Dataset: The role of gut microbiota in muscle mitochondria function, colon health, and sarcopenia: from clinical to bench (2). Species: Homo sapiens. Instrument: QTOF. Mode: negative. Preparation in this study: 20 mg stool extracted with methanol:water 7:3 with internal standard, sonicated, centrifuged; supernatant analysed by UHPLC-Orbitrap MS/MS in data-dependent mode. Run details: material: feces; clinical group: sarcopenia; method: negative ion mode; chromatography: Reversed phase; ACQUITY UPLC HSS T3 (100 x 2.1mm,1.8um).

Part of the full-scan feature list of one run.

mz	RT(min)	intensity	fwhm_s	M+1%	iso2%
530.128	1.80	2.8e3	3	20	-
164.072	1.81	3.0e4	3	8	-
165.042	1.86	6.0e3	4	7	-
304.078	1.87	2.0e3	4	-	-
241.083	1.87	1.1e4	3	10	-
277.060	1.87	4.8e3	4	13	30
401.924	1.87	2.7e3	4	-	-
365.947	1.87	2.6e3	4	16	63
403.921	1.87	2.0e3	4	-	-
390.085	1.92	1.7e3	6	21	-
283.039	1.93	7.7e3	5	13	4
530.128	2.01	2.0e3	3	-	-
158.082	2.02	2.4e3	3	-	-
570.134	2.02	1.9e3	3	21	-
218.103	2.06	2.4e3	3	-	-
434.005	2.10	4.0e3	4	11	16
61.989	2.10	3.7e3	9	-	-
148.018	2.10	2.2e3	4	-	-
399.033	2.11	4.8e4	4	7	9
336.037	2.11	1.1e4	4	11	12
372.014	2.11	8.5e3	4	10	40
94.992	2.11	1.8e3	4	-	-
554.139	2.15	4.5e3	4	19	-
229.155	2.18	4.2e3	4	13	-
214.108	2.20	3.5e3	3	-	-
253.119	2.22	2.4e3	3	15	-
160.041	2.27	3.2e3	3	-	-
206.046	2.27	1.8e3	4	-	-
545.128	2.30	6.6e3	3	22	-
241.108	2.31	2.8e3	3	-	-
200.002	2.31	2.3e3	5	-	-
184.062	2.32	4.7e3	3	12	-
195.053	2.32	2.8e4	3	5	-
208.113	2.36	4.6e3	3	15	-
251.095	2.37	6.9e3	8	11	-
203.083	2.38	4.1e3	3	11	-
145.051	2.41	2.5e4	3	6	-
101.061	2.41	4.2e3	3	7	-
83.051	2.41	3.2e3	3	-	-
269.915	2.41	2.2e3	3	-	-
181.991	2.41	2.9e3	5	-	-
131.071	2.41	1.9e3	5	-	-
198.033	2.43	3.0e3	3	-	-
269.066	2.46	2.3e3	3	-	-
143.072	2.52	1.1e5	3	5	1
145.051	2.52	4.8e3	3	-	-
267.936	2.52	3.7e3	3	-	-
97.066	2.52	3.0e3	3	-	-
269.933	2.52	2.4e3	3	-	-
101.061	2.52	1.8e3	3	-	-
251.095	2.55	2.6e3	3	-	-
403.171	2.65	3.7e3	4	20	-
267.091	2.66	2.6e3	3	-	-
257.139	2.68	8.8e3	3	14	-
167.071	2.69	2.9e3	3	-	-
157.087	2.70	6.6e3	3	10	-
295.129	2.72	2.2e3	3	-	-
178.055	2.75	4.1e4	3	6	3
311.070	2.75	2.0e3	3	-	-
243.171	2.77	2.0e3	4	-	-
121.029	2.82	4.4e3	5	10	-
165.020	2.83	2.7e3	5	-	-
289.111	2.88	1.1e4	4	11	4
206.046	2.96	1.4e4	3	10	-
162.056	2.96	2.9e3	3	-	-
160.040	2.96	2.0e3	3	-	-
251.095	3.00	4.7e3	3	10	-
172.098	3.00	3.1e3	2	-	-
183.083	3.04	7.0e4	3	7	1
139.093	3.04	5.1e3	3	10	-
343.923	3.04	2.9e3	3	12	92
229.098	3.08	6.2e3	3	18	-
87.046	3.09	4.8e4	3	3	-
159.066	3.09	3.9e3	3	-	-
151.040	3.11	2.1e3	3	-	-
229.098	3.17	1.9e3	3	-	-
305.106	3.18	3.3e3	3	-	-
368.092	3.20	5.1e4	3	12	3
200.002	3.20	2.8e3	3	-	-
285.171	3.25	6.2e4	2	10	1
321.147	3.25	8.4e3	3	18	27
348.166	3.25	5.2e3	2	19	-
446.011	3.25	4.1e3	3	17	95
61.989	3.25	4.1e3	4	-	-
410.035	3.25	2.3e3	3	24	62
203.093	3.28	1.8e3	3	-	-
381.191	3.29	1.2e4	3	16	-
107.051	3.36	7.1e3	3	8	-
317.139	3.37	3.5e3	3	19	-
377.135	3.38	2.5e3	3	27	-
368.092	3.39	9.9e4	3	11	3
200.002	3.39	4.3e3	3	9	-
431.087	3.40	3.9e3	3	14	-
299.149	3.40	2.0e3	2	19	-
331.118	3.45	7.5e3	3	20	-
247.118	3.48	5.7e3	4	11	-
232.059	3.51	1.8e3	6	37	-
190.051	3.53	1.2e4	3	8	-
146.062	3.53	5.5e3	3	8	-
487.116	3.54	2.2e4	3	12	2
460.097	3.54	6.7e3	3	16	32
424.121	3.54	2.1e3	3	-	-
209.046	3.54	1.8e3	9	-	-
159.066	3.58	6.2e3	3	8	-
125.061	3.59	3.0e3	3	-	-
285.170	3.59	2.8e3	4	-	-
169.050	3.59	2.7e3	3	-	-
241.144	3.62	2.1e3	3	-	-
273.117	3.64	4.4e3	5	14	-
145.087	3.64	2.7e3	21	-	-
321.145	3.67	3.8e3	3	19	-
241.108	3.70	3.7e3	3	-	-
173.082	3.77	9.1e3	3	7	-
368.091	3.85	1.9e3	3	-	-
217.108	3.90	3.9e3	3	11	-
165.056	3.94	6.5e3	3	9	-
469.106	3.96	7.0e4	3	13	1
442.087	3.96	1.9e4	3	14	24
466.131	3.96	1.5e4	3	14	2
61.989	3.96	8.2e3	4	-	-
504.077	3.96	6.8e3	4	19	7
579.170	3.97	4.3e3	3	23	-
642.166	3.97	2.5e3	3	36	-
615.147	3.97	2.5e3	3	29	36
209.082	3.98	2.1e3	3	-	-
98.067	4.00	7.7e4	3	4	-
156.072	4.00	4.7e4	3	7	-
112.082	4.00	5.6e3	3	10	-
97.060	4.00	2.8e3	3	-	-
329.103	4.03	2.2e4	3	15	3
392.098	4.03	2.1e4	3	16	-
365.079	4.03	6.6e3	3	17	27
453.967	4.03	2.3e3	3	-	-
489.943	4.03	2.0e3	3	19	102
374.087	4.04	2.1e3	3	-	-
204.067	4.08	6.2e4	3	8	1
220.061	4.08	1.0e4	4	11	-
144.045	4.08	6.7e3	3	7	-
158.061	4.08	6.4e3	3	14	-
328.931	4.08	2.5e3	3	-	-
128.051	4.08	2.3e3	4	16	-
394.109	4.08	2.2e3	3	23	-
249.051	4.08	2.0e3	4	-	-
288.054	4.08	1.8e3	3	-	-
438.100	4.08	6.7e3	3	19	-
136.013	4.08	2.1e3	3	-	-
101.061	4.12	1.1e5	3	4	-
301.071	4.15	8.0e3	3	18	-
609.182	4.16	1.5e5	3	21	3
672.178	4.16	1.2e5	3	21	4
645.159	4.16	6.1e4	3	19	26
707.149	4.16	1.1e4	3	23	8
770.022	4.16	2.0e3	3	33	110
327.086	4.17	3.4e3	3	21	-
231.124	4.20	2.7e3	3	-	-
301.144	4.22	4.0e3	3	19	-
299.129	4.23	2.6e3	4	18	-
101.061	4.28	9.8e4	3	3	-
315.124	4.28	4.9e4	3	13	-
241.123	4.28	1.8e3	2	-	-
475.965	4.28	1.8e3	3	23	81
378.119	4.28	5.1e3	3	16	-
165.041	4.28	2.6e3	3	-	-
385.168	4.29	1.8e3	4	26	-
275.132	4.32	2.2e4	4	10	3
165.072	4.33	1.8e4	3	9	-
121.082	4.33	1.3e4	3	8	-
79.958	4.33	3.7e3	67	-	-
293.102	4.33	2.2e3	3	-	-
263.096	4.33	1.9e3	3	-	-
217.003	4.35	2.4e3	26	-	-
265.108	4.38	3.9e3	3	12	-
235.000	4.41	2.0e4	3	10	7
278.990	4.41	1.7e4	3	12	7
245.139	4.41	6.6e3	3	12	-
174.997	4.41	4.3e3	3	9	-
187.098	4.42	4.4e4	3	7	-
125.097	4.42	3.3e3	3	-	-
503.190	4.43	2.0e3	3	32	-
160.842	4.48	5.8e3	204	-	-
221.843	4.48	4.1e3	32	-	-
235.139	4.49	5.0e3	3	12	-
199.805	4.49	4.3e3	33	-	-
162.839	4.50	5.3e3	171	-	-
121.029	4.50	1.9e3	3	-	-
219.845	4.56	6.4e3	32	-	-
255.822	4.58	4.7e3	32	-	-
159.102	4.60	4.8e3	20	10	-
257.819	4.60	4.4e3	33	-	-
295.886	4.60	3.0e3	4	-	-
271.191	4.60	2.5e3	3	-	-
91.056	4.61	2.3e5	3	4	-
135.046	4.61	6.8e3	3	10	-
453.144	4.61	6.8e3	3	23	29
293.079	4.61	4.9e3	3	14	-
297.883	4.61	2.6e3	4	-	-
317.150	4.62	2.0e4	3	14	-
220.022	4.62	2.3e3	4	-	-
257.166	4.62	2.0e3	8	18	-
445.189	4.64	3.7e3	3	28	-
197.808	4.66	8.5e3	33	-	-
195.811	4.66	7.7e3	33	-	-
235.101	4.66	2.0e3	4	-	-
130.066	4.67	2.0e3	3	-	-
389.123	4.68	2.4e3	3	21	-
283.118	4.72	2.6e3	4	19	-
243.124	4.73	1.5e4	3	10	-
589.303	4.74	1.6e5	5	28	9
652.297	4.74	1.7e4	4	27	13
199.098	4.74	9.4e3	3	10	-
687.269	4.74	5.3e3	5	28	15
625.278	4.74	3.3e3	6	35	36
155.108	4.74	3.1e3	3	-	-
545.311	4.74	1.8e3	5	36	-
317.150	4.75	9.9e3	3	18	3
380.146	4.75	3.4e3	3	20	-
453.144	4.80	2.3e3	3	25	33
338.118	4.82	1.1e4	3	15	4
529.126	4.83	3.7e3	3	23	-
387.184	4.85	3.0e3	3	20	-
376.103	4.87	2.7e4	5	15	2
349.084	4.87	5.8e3	5	17	29
593.186	4.87	2.6e3	3	23	-
358.093	4.87	1.9e3	5	21	-
656.181	4.87	1.8e3	3	32	-
313.108	4.88	1.5e4	5	16	-
451.128	4.88	2.4e3	3	23	33
413.163	4.89	3.2e3	4	21	-
470.228	4.90	2.8e3	6	32	-
297.134	4.92	7.9e3	3	13	-
437.150	4.94	1.2e5	3	18	25
500.144	4.94	1.9e4	3	17	28
338.118	4.94	9.8e3	3	18	-
451.128	4.98	1.1e4	3	19	25
269.175	4.99	2.0e3	3	20	-
486.067	5.02	4.7e4	3	12	3
201.113	5.03	2.8e3	3	-	-
162.839	5.04	4.6e3	27	-	-
193.087	5.07	4.9e3	3	13	-
350.081	5.08	2.0e3	3	20	-
197.808	5.10	8.5e3	27	-	-
487.236	5.12	1.8e4	3	21	5
488.100	5.12	1.2e4	3	12	-
355.223	5.12	5.1e3	8	-	-
461.081	5.12	3.3e3	3	17	24
407.279	5.13	4.1e3	3	24	-
195.811	5.14	7.8e3	27	-	-
221.843	5.14	4.0e3	27	-	-
305.081	5.15	3.0e4	3	6	3
199.805	5.15	4.2e3	27	-	-
219.845	5.16	6.3e3	27	-	-
255.822	5.17	5.0e3	27	-	-
160.842	5.17	5.0e3	28	-	-
257.819	5.17	4.6e3	27	-	-
115.077	5.18	6.3e3	3	6	-
171.103	5.18	2.1e3	41	-	-
213.092	5.20	6.8e3	3	13	-
393.194	5.20	4.4e3	7	-	-
512.938	5.24	6.4e3	4	17	95
352.098	5.25	5.4e5	4	14	3
200.002	5.25	2.5e4	4	6	3
415.092	5.25	1.2e4	3	14	4
437.074	5.25	4.8e3	4	17	-
727.181	5.25	3.8e3	3	32	12
92.051	5.25	3.8e3	4	-	-
136.041	5.25	1.9e3	4	-	-
61.989	5.27	1.0e4	5	-	-
303.171	5.29	1.8e4	3	12	-
339.148	5.29	4.1e3	3	15	32
134.098	5.29	2.1e3	3	-	-
382.161	5.29	1.8e3	3	-	-
179.071	5.30	3.1e3	3	11	-
188.071	5.30	2.7e3	3	14	-
458.090	5.31	5.8e3	3	13	-
127.077	5.31	2.4e4	3	7	-
115.077	5.32	4.3e3	3	-	-
149.061	5.35	2.7e5	3	5	-
453.239	5.36	2.9e3	2	30	-
231.063	5.36	2.1e3	3	-	-
303.171	5.36	1.9e4	3	15	-
339.147	5.36	5.2e3	3	19	37
319.166	5.36	2.5e3	4	15	-
257.166	5.36	1.8e3	3	21	-
173.118	5.37	5.9e3	27	10	-
134.098	5.37	2.5e3	3	-	-
445.189	5.37	2.4e3	4	24	-
589.233	5.39	3.7e3	3	34	-
219.845	5.43	6.2e3	32	8	60
255.822	5.44	4.7e3	33	-	-
511.116	5.44	2.3e3	3	19	-
515.267	5.46	9.6e3	3	24	7
259.816	5.47	1.8e3	33	-	-
429.194	5.48	6.5e3	3	23	6
251.128	5.48	3.4e3	3	20	-
285.113	5.50	2.2e3	3	-	-
437.150	5.51	1.7e5	3	18	25
500.145	5.51	4.8e4	3	17	24
875.304	5.51	4.3e3	2	45	76
551.141	5.51	2.2e3	4	25	34
522.126	5.51	1.8e3	3	24	28
393.182	5.56	2.5e3	5	21	-
395.196	5.58	4.2e3	5	22	-
473.218	5.59	6.8e4	2	19	3
536.212	5.59	9.7e3	3	22	5
598.081	5.59	2.0e3	3	36	78
429.194	5.60	4.1e3	4	-	-
215.129	5.61	2.2e3	3	-	-
369.173	5.63	7.9e3	3	17	6
471.201	5.65	1.2e4	3	21	-
534.197	5.65	6.8e3	3	24	-
413.199	5.65	4.3e3	4	22	7
451.128	5.65	2.9e3	3	26	30
170.997	5.65	2.5e3	4	-	-
507.178	5.65	2.3e3	3	31	32
403.269	5.66	3.3e3	5	20	-
520.217	5.67	2.1e3	3	26	-
485.220	5.68	9.3e3	3	21	-
209.949	5.70	2.9e3	14	-	-
257.819	5.71	5.0e3	33	-	-
217.003	5.71	3.2e3	51	8	-
471.201	5.73	3.6e3	3	-	-
204.100	5.75	2.3e4	3	9	-
407.280	5.75	1.9e4	3	20	3
443.256	5.75	5.2e3	3	25	26
470.274	5.75	2.8e3	3	20	-
227.129	5.78	1.2e4	3	10	-
242.176	5.80	4.7e3	3	17	-
485.220	5.83	1.2e4	3	22	-
360.109	5.85	7.3e4	3	13	2
297.113	5.85	7.0e4	3	13	1
411.105	5.85	6.6e3	3	17	-
457.954	5.85	4.0e3	3	24	95
333.090	5.85	2.8e4	3	14	24
421.977	5.85	2.6e3	3	17	59
61.989	5.86	9.6e3	6	-	-
301.071	5.86	2.7e3	3	16	-
407.279	5.88	1.0e4	4	21	3
197.808	5.88	8.8e3	67	-	-
195.811	5.88	7.6e3	67	-	-
443.255	5.88	1.9e3	4	25	34
329.233	5.89	1.2e4	4	15	-
515.227	5.89	7.3e3	3	23	-
252.160	5.89	2.4e3	4	21	-
306.147	5.89	1.8e3	3	-	-
518.202	5.90	2.7e4	3	19	4
270.171	5.90	1.8e4	3	13	-
491.183	5.90	9.2e3	2	21	33
333.166	5.90	4.7e3	3	16	-
567.298	5.94	8.4e3	4	29	8
209.949	5.94	2.6e3	17	-	-
487.236	5.97	3.4e4	3	17	4
451.128	5.97	1.3e4	3	21	24
427.178	5.98	2.0e3	3	27	-
413.199	5.99	2.6e3	4	26	-
301.201	6.00	2.9e3	3	15	-
229.144	6.05	4.4e4	3	8	1
185.118	6.05	2.0e3	38	-	-
211.134	6.05	1.9e3	3	-	-
187.134	6.07	5.9e3	26	-	-
469.226	6.12	4.3e4	5	18	-
371.189	6.12	6.1e3	4	21	-
407.279	6.13	3.6e3	3	21	-
471.243	6.17	5.5e5	4	24	5
161.036	6.17	1.2e4	3	8	-
556.218	6.17	3.9e3	4	22	8
493.223	6.17	3.9e3	4	22	-
987.476	6.21	2.8e4	3	43	12
680.063	6.21	2.0e3	4	28	-
515.229	6.22	1.9e5	3	23	3
578.224	6.22	1.7e5	3	23	3
1031.462	6.22	3.2e4	2	52	13
551.204	6.22	1.4e4	3	23	26
676.068	6.22	6.5e3	4	27	100
613.194	6.22	4.3e3	3	28	11
629.220	6.22	3.8e3	3	27	-
615.152	6.22	2.3e3	3	41	15
600.204	6.22	1.9e3	3	35	-
459.237	6.25	6.4e3	3	23	-
522.233	6.25	6.3e3	3	23	-
520.217	6.27	1.4e4	3	22	-
61.989	6.27	8.1e3	4	-	-
457.222	6.28	2.1e4	4	19	-
518.202	6.28	2.0e4	2	20	-
491.183	6.28	7.8e3	3	23	-
493.197	6.28	7.5e3	3	25	28
927.453	6.28	3.2e3	3	47	-
455.206	6.28	2.2e3	6	29	-
636.234	6.30	6.7e3	3	35	8
421.155	6.30	2.2e5	3	18	24
484.150	6.30	8.0e4	4	17	23
573.240	6.30	6.9e4	3	26	4
893.398	6.30	3.1e3	3	45	43
891.385	6.30	2.2e3	3	39	-
1045.483	6.30	1.8e3	3	44	17
995.398	6.30	1.8e3	2	60	46
843.315	6.31	2.1e4	2	41	66
535.146	6.31	3.1e3	4	23	27
506.130	6.31	1.7e3	4	25	30
415.215	6.34	2.9e3	4	19	-
517.316	6.39	1.7e4	3	25	5
